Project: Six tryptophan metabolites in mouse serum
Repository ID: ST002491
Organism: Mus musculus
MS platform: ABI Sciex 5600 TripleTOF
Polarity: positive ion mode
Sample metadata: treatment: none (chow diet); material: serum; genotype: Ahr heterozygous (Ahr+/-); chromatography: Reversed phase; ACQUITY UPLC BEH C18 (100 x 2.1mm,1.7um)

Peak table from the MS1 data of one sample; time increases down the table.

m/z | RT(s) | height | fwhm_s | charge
327.2314 | 1005 | 2.6e3 | 10 | -
443.3335 | 1010 | 4.5e3 | 21 | 1
399.3074 | 1010 | 3.2e3 | 23 | 1
680.4835 | 1013 | 2.9e3 | 8 | -
538.3858 | 1021 | 3.0e4 | 10 | 1
317.2474 | 1021 | 5.7e3 | 10 | 1
560.3670 | 1021 | 2.5e3 | 16 | 1
329.2472 | 1028 | 4.6e5 | 13 | 1
766.5333 | 1028 | 8.2e3 | 13 | 1
383.3671 | 1028 | 4.6e3 | 13 | 1
812.5408 | 1028 | 4.2e3 | 16 | 1
836.6105 | 1028 | 3.1e3 | 16 | 1
810.5965 | 1031 | 3.0e4 | 13 | 1
311.2367 | 1031 | 2.2e4 | 13 | 1
385.1665 | 1031 | 1.6e4 | 13 | 1
778.5341 | 1031 | 1.5e4 | 13 | 1
744.5519 | 1031 | 1.4e4 | 70 | 1
802.5332 | 1031 | 9.8e3 | 10 | 1
338.3411 | 1031 | 9.6e3 | 26 | 1
828.5470 | 1031 | 7.7e3 | 13 | 1
814.6329 | 1031 | 7.6e3 | 21 | -
835.6622 | 1031 | 7.5e3 | 16 | 1
815.6843 | 1031 | 5.1e3 | 13 | -
791.6262 | 1031 | 4.5e3 | 10 | 1
787.6660 | 1031 | 4.5e3 | 21 | -
822.5941 | 1031 | 4.1e3 | 18 | 1
367.1940 | 1031 | 4.1e3 | 8 | -
852.5456 | 1031 | 4.0e3 | 13 | 1
383.7917 | 1031 | 3.9e3 | 10 | -
763.6020 | 1031 | 3.5e3 | 16 | -
305.2469 | 1031 | 3.3e3 | 13 | -
805.6170 | 1031 | 3.1e3 | 16 | -
738.4953 | 1031 | 3.0e3 | 8 | -
827.5374 | 1031 | 2.9e3 | 13 | -
826.5346 | 1031 | 2.9e3 | 16 | -
790.5589 | 1033 | 6.4e3 | 21 | 1
535.3205 | 1033 | 3.3e3 | 10 | -
816.6350 | 1033 | 2.5e3 | 16 | 1
813.6155 | 1036 | 2.5e3 | 26 | -
255.2318 | 1039 | 2.8e4 | 10 | -
237.2208 | 1039 | 1.6e4 | 10 | 1
352.1768 | 1039 | 5.0e3 | 8 | -
706.4990 | 1039 | 2.6e3 | 10 | -
311.1504 | 1039 | 2.5e3 | 8 | -
576.3306 | 1052 | 6.2e3 | 10 | 1
580.4320 | 1052 | 4.6e3 | 18 | 1
531.2727 | 1052 | 3.1e3 | 10 | 1
553.2552 | 1052 | 2.9e3 | 13 | 1
789.6180 | 1059 | 1.5e5 | 10 | -
313.2739 | 1059 | 8.4e3 | 10 | -
331.2837 | 1059 | 6.0e3 | 10 | -
269.2268 | 1059 | 5.5e3 | 16 | 1
852.5454 | 1059 | 2.7e3 | 13 | 1
342.2778 | 1059 | 2.6e3 | 31 | 2
305.2473 | 1062 | 4.3e5 | 10 | 1
369.3514 | 1062 | 9.6e4 | 10 | 1
756.5520 | 1062 | 6.2e4 | 54 | 1
701.5572 | 1062 | 5.6e4 | 13 | 1
287.2368 | 1062 | 4.0e4 | 10 | 1
810.5970 | 1062 | 2.7e4 | 10 | 1
778.5343 | 1062 | 2.0e4 | 16 | 1
361.1670 | 1062 | 1.9e4 | 13 | 1
723.5381 | 1062 | 9.9e3 | 10 | 1
815.6336 | 1062 | 6.8e3 | 23 | -
766.5352 | 1062 | 6.8e3 | 10 | -
801.6176 | 1062 | 6.2e3 | 16 | -
828.5451 | 1062 | 5.9e3 | 13 | -
835.6621 | 1062 | 5.7e3 | 16 | 1
836.6090 | 1062 | 5.7e3 | 13 | 1
826.5340 | 1062 | 5.0e3 | 16 | 1
802.5322 | 1062 | 4.7e3 | 13 | 1
221.1529 | 1062 | 4.6e3 | 10 | -
771.6076 | 1062 | 4.6e3 | 16 | -
799.6659 | 1062 | 4.4e3 | 16 | 1
464.3847 | 1062 | 4.0e3 | 10 | -
787.6016 | 1062 | 3.9e3 | 21 | -
235.1686 | 1062 | 3.7e3 | 10 | -
857.5822 | 1062 | 3.3e3 | 23 | -
310.3212 | 1062 | 3.1e3 | 10 | -
795.5619 | 1062 | 2.7e3 | 8 | -
365.1647 | 1062 | 2.5e3 | 13 | -
662.3982 | 1062 | 2.5e3 | 16 | -
822.5923 | 1065 | 4.0e3 | 13 | 1
786.5987 | 1065 | 3.9e3 | 47 | -
349.2112 | 1065 | 3.9e3 | 16 | 1
816.6846 | 1065 | 3.6e3 | 16 | -
357.8463 | 1065 | 3.6e3 | 13 | -
687.5485 | 1065 | 3.6e3 | 16 | -
839.6312 | 1065 | 3.4e3 | 16 | -
878.4604 | 1065 | 2.6e3 | 23 | -
878.5487 | 1065 | 2.6e3 | 21 | -
705.4796 | 1070 | 4.6e3 | 10 | 1
790.5200 | 1075 | 8.3e3 | 8 | -
637.3044 | 1080 | 2.6e3 | 13 | -
659.2859 | 1083 | 4.6e3 | 13 | -
660.2975 | 1083 | 3.1e3 | 18 | 1
369.3515 | 1085 | 3.3e5 | 13 | 1
788.6145 | 1085 | 1.6e5 | 28 | -
263.2372 | 1085 | 7.2e4 | 13 | 1
813.6817 | 1085 | 6.5e4 | 18 | 1
810.5960 | 1085 | 3.9e4 | 13 | 1
804.5500 | 1085 | 2.8e4 | 18 | 1
778.5347 | 1085 | 2.2e4 | 13 | 1
337.1669 | 1085 | 2.0e4 | 13 | 1
245.2261 | 1085 | 9.8e3 | 13 | 1
835.6639 | 1085 | 8.1e3 | 10 | 1
828.5444 | 1085 | 6.9e3 | 13 | 1
802.5337 | 1085 | 5.1e3 | 10 | 1
826.5320 | 1085 | 4.7e3 | 13 | 1
766.5363 | 1085 | 3.3e3 | 13 | 1
832.5772 | 1085 | 2.9e3 | 65 | -
614.3960 | 1085 | 2.8e3 | 16 | -
225.1844 | 1085 | 2.7e3 | 13 | -
281.2476 | 1088 | 1.3e5 | 13 | 1
800.6135 | 1088 | 1.3e4 | 44 | -
787.6667 | 1088 | 7.1e3 | 18 | -
606.4476 | 1088 | 6.4e3 | 16 | 1
854.5644 | 1088 | 5.0e3 | 57 | 1
561.4855 | 1088 | 4.9e3 | 13 | -
543.4758 | 1088 | 4.5e3 | 10 | 1
790.5613 | 1088 | 3.7e3 | 21 | -
730.5732 | 1088 | 2.8e3 | 16 | 1
211.1689 | 1088 | 2.7e3 | 13 | -
802.6175 | 1088 | 2.6e3 | 18 | -
840.5627 | 1088 | 2.5e3 | 13 | -
794.5652 | 1088 | 2.4e3 | 23 | 1
331.2829 | 1090 | 1.1e5 | 13 | 1
313.2736 | 1090 | 6.7e4 | 10 | 1
790.6199 | 1090 | 2.3e4 | 21 | 1
353.2658 | 1090 | 1.2e4 | 10 | 1
762.5975 | 1090 | 6.9e3 | 21 | 1
838.6288 | 1090 | 5.1e3 | 23 | -
799.6644 | 1090 | 4.8e3 | 16 | 1
818.5668 | 1090 | 4.1e3 | 60 | 1
760.5758 | 1090 | 3.2e3 | 16 | 1
774.5581 | 1090 | 3.1e3 | 16 | -
759.5633 | 1090 | 2.8e3 | 21 | -
768.5541 | 1090 | 2.6e3 | 18 | -
239.2368 | 1090 | 2.6e3 | 10 | -
785.5780 | 1090 | 2.6e3 | 70 | -
357.2994 | 1096 | 1.8e4 | 10 | 1
339.2885 | 1096 | 5.6e3 | 13 | 1
817.5410 | 1106 | 2.5e3 | 13 | -
552.4010 | 1111 | 1.6e4 | 10 | 1
782.5676 | 1127 | 7.6e4 | 70 | -
357.2998 | 1132 | 1.4e5 | 13 | 1
339.2892 | 1132 | 4.2e4 | 13 | 1
379.2819 | 1132 | 2.3e4 | 13 | 1
265.2523 | 1132 | 1.1e4 | 13 | 1
385.2599 | 1132 | 8.9e3 | 10 | 2
563.4058 | 1132 | 6.6e3 | 10 | 2
386.2586 | 1132 | 4.9e3 | 13 | 2
554.4201 | 1132 | 4.1e3 | 10 | -
376.2730 | 1132 | 3.6e3 | 13 | 2
790.5606 | 1132 | 3.4e3 | 18 | -
814.6323 | 1137 | 4.9e3 | 31 | -
578.4162 | 1137 | 3.8e3 | 10 | 1
783.5710 | 1142 | 7.7e4 | 13 | 1
730.5375 | 1145 | 2.5e3 | 39 | -
307.2630 | 1153 | 2.7e3 | 16 | 1
